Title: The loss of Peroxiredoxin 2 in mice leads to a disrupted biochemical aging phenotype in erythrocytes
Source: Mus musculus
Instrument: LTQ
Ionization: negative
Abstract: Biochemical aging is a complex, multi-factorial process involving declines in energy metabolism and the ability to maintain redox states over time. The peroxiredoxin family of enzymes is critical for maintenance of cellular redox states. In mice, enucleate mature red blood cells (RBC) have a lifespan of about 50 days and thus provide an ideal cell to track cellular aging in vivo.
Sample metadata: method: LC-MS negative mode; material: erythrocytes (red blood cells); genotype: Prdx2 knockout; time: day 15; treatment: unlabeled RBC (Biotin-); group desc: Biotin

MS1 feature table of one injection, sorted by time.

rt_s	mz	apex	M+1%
372	694.8	5.0e3	-
372	204.2	4.7e3	-
372	749.9	4.5e3	-
372	429.3	4.4e3	-
372	921.9	1.9e3	-
372	573.8	1.9e3	-
372	477.4	7.5e3	-
372	249.2	7.2e3	-
372	849.3	6.8e3	-
372	869.7	5.9e3	-
372	142.2	5.3e3	-
372	413.7	4.7e3	-
372	696.7	3.5e3	-
372	234.3	3.5e3	-
372	824.3	3.2e3	-
372	472.4	2.9e3	-
372	798.3	2.5e3	-
372	457.5	2.5e3	-
372	828.4	2.3e3	-
372	597.4	2.0e3	-
373	902.0	1.3e4	-
373	352.5	9.0e3	-
373	861.4	7.4e3	-
373	676.3	5.2e3	-
373	356.1	4.9e3	-
373	336.6	4.3e3	-
373	380.5	3.9e3	-
373	745.8	3.1e3	-
373	260.1	2.7e3	-
373	865.8	2.5e3	-
373	870.3	1.3e4	-
373	407.3	1.0e4	-
373	212.1	8.9e3	-
373	396.3	6.3e3	-
373	842.1	4.9e3	-
373	631.9	4.6e3	-
373	412.7	4.0e3	-
373	479.7	3.0e3	-
373	583.8	2.8e3	-
373	705.6	2.7e3	-
